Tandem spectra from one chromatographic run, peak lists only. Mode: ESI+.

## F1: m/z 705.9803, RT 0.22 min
226.950 (100), 644.011 (36), 362.924 (20), 430.911 (11), 705.980 (9), 294.938 (9), 158.962 (7), 90.976 (5)

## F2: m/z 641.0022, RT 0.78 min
602.023 (100), 603.021 (12), 622.035 (10), 582.021 (9), 517.999 (8), 641.002 (6), 637.978 (5)

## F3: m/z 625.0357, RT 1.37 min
622.029 (100), 623.032 (17), 540.006 (11), 477.989 (4), 558.017 (4), 475.993 (2), 393.970 (2)

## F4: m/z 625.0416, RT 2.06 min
622.029 (100), 623.032 (17), 540.006 (10), 477.988 (4), 558.016 (3)

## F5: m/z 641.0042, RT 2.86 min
602.022 (100), 603.021 (16), 582.021 (16), 518.015 (7), 455.984 (6), 622.029 (6), 542.008 (5)

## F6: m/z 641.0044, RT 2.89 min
602.022 (100), 603.022 (12), 540.007 (8), 518.002 (7), 582.019 (7), 640.999 (6), 538.001 (5), 622.021 (5)

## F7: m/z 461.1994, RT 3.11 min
461.198 (100), 459.183 (53), 89.063 (2)

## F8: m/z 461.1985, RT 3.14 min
461.198 (100), 459.187 (23), 458.336 (6), 103.093 (5), 102.090 (4), 123.120 (3)

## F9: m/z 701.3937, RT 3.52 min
701.395 (100), 644.011 (17), 129.101 (6), 622.028 (6), 185.164 (5)

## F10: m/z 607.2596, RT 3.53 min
607.258 (100), 606.389 (7)

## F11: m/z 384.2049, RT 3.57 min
384.207 (100), 331.211 (29), 381.688 (23), 177.114 (14), 202.111 (14), 123.117 (14), 189.041 (13), 382.209 (13)

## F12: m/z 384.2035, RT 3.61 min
205.131 (100), 178.118 (22), 183.147 (17), 156.138 (15), 89.061 (6), 331.216 (6), 313.207 (5), 184.153 (5), 157.141 (5), 384.204 (4), 206.129 (3), 145.046 (3)

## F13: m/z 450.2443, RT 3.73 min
450.244 (100), 447.236 (28), 447.735 (14), 133.085 (8), 155.069 (7), 89.059 (6), 448.234 (6), 196.086 (4), 251.082 (3), 359.252 (3), 321.125 (3), 218.098 (3), 177.110 (3), 241.074 (3), 143.069 (2)

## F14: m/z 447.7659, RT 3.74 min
133.086 (100), 89.062 (98), 177.111 (84), 144.075 (76), 425.222 (64), 218.100 (58), 166.085 (51)

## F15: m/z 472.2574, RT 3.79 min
472.258 (100), 469.749 (19), 469.251 (19), 102.091 (14), 470.254 (9), 89.060 (8), 403.189 (8), 133.084 (6), 196.085 (6), 447.238 (5)

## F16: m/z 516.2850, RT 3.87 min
516.283 (100), 513.277 (13), 513.776 (8), 133.086 (7), 385.044 (4), 89.060 (4), 144.070 (3), 102.091 (3), 177.114 (3), 514.272 (3)

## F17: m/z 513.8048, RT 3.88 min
133.084 (100), 144.077 (66), 89.063 (47), 102.091 (33)

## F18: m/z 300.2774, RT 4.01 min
140.142 (100), 235.167 (86), 209.150 (73), 261.181 (24), 275.197 (21), 171.127 (16), 236.168 (15), 263.732 (14), 259.166 (11), 276.200 (8), 84.083 (8), 258.173 (7), 123.118 (7), 102.093 (7), 208.173 (7), 262.185 (6), 145.048 (6), 58.062 (6), 230.928 (6), 248.949 (5), 219.132 (5)

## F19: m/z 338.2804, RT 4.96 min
338.280 (100), 226.153 (61), 166.134 (9), 227.156 (7), 313.206 (6), 303.146 (5), 142.093 (5)

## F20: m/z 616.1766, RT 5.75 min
616.177 (100), 557.163 (31), 558.166 (13), 614.181 (7), 555.168 (2), 559.170 (2), 540.005 (2), 498.151 (1), 558.017 (1), 556.169 (1), 558.103 (1)

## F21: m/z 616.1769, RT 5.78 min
616.177 (100), 557.163 (34), 558.167 (12), 614.181 (8), 555.168 (2), 559.169 (2), 498.150 (1), 556.168 (1), 540.005 (1)

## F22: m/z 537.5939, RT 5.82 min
119.085 (100), 135.078 (23), 169.050 (21), 143.003 (19), 471.168 (18), 161.010 (17), 184.072 (16), 203.024 (15), 453.155 (14), 120.088 (14), 251.059 (12), 178.057 (12), 191.024 (12), 404.019 (12), 140.983 (10), 126.970 (10), 177.008 (10)

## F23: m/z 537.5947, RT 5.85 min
119.084 (100), 203.023 (37), 453.157 (29), 185.012 (27), 161.008 (25), 471.170 (24), 135.080 (23), 142.999 (23), 128.985 (21), 437.193 (18), 158.997 (17), 98.977 (16), 251.063 (16), 169.050 (15), 277.073 (15), 144.981 (15)

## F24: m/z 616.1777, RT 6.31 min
616.177 (100), 557.164 (30), 558.170 (9), 540.009 (8), 614.184 (7), 558.013 (5), 477.989 (4), 559.174 (3), 475.985 (2), 572.147 (2), 393.968 (2), 455.983 (1), 290.925 (1), 415.973 (1), 289.943 (1), 555.169 (1), 543.144 (1), 357.148 (1), 184.073 (1)

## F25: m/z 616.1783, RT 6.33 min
616.177 (100), 557.162 (27), 558.167 (15), 540.005 (11), 614.180 (7), 477.987 (4), 393.969 (4), 558.020 (4), 555.168 (3), 415.974 (2), 572.152 (2), 559.170 (2), 475.993 (2), 556.164 (2), 455.989 (2), 331.953 (2), 184.072 (1), 351.959 (1), 357.142 (1), 544.144 (1), 395.980 (1), 457.984 (1)

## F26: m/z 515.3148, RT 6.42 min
459.248 (100), 104.107 (36), 313.274 (24), 146.982 (16), 460.252 (14), 314.274 (5), 86.097 (5), 478.329 (5), 184.074 (4)

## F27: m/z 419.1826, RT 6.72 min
419.182 (100), 321.143 (15), 146.982 (8), 221.054 (5), 285.108 (5), 359.192 (5), 341.181 (4), 203.041 (3), 184.074 (3), 377.204 (2), 161.095 (2)

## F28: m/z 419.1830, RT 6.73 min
419.182 (100), 321.142 (8), 146.981 (7), 221.052 (5), 341.176 (4), 359.187 (4), 343.191 (4), 285.099 (4)

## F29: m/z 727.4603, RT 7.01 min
727.461 (100), 184.072 (28), 542.494 (3), 666.475 (2), 86.099 (1), 725.557 (1), 339.285 (1), 361.267 (1), 487.274 (1), 546.349 (1), 543.494 (1), 104.108 (1), 340.288 (1), 146.984 (1), 503.372 (1)

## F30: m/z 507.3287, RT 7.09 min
507.330 (100), 367.318 (2), 461.260 (2), 341.305 (1), 421.216 (1), 381.186 (1), 336.326 (1), 184.076 (1), 142.061 (1), 195.006 (1), 200.098 (1), 339.292 (1), 462.258 (1)

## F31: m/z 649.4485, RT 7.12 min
649.450 (100), 184.072 (11), 647.201 (3), 647.700 (2), 646.399 (1)

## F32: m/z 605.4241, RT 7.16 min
605.424 (100), 184.074 (12), 104.107 (3), 487.271 (2)

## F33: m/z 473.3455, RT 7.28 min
473.346 (100), 473.281 (4)

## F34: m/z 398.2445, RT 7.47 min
398.246 (100), 331.211 (5), 184.073 (4), 339.220 (4), 338.211 (3), 337.203 (3)

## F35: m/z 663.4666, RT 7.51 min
663.466 (100), 184.072 (13)

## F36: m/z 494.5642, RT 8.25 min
494.567 (100), 184.072 (5), 242.283 (5)

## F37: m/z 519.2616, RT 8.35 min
519.261 (100), 516.398 (10), 517.392 (3)

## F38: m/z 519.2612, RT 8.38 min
519.261 (100), 516.399 (10), 517.383 (4), 363.172 (3)

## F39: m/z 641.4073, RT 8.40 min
641.408 (100), 639.393 (20), 283.261 (2), 505.271 (2), 184.070 (2), 638.421 (1)

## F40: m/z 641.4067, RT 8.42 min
641.408 (100), 639.393 (27), 638.396 (3), 283.260 (2), 184.069 (2)

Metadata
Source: Mus musculus
Mass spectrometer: impact
Preparation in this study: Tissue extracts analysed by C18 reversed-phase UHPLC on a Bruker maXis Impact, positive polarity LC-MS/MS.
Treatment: Candida colonization
Method: C18 RP-UHPLC positive maXis Impact
Material: vagina
Keywords: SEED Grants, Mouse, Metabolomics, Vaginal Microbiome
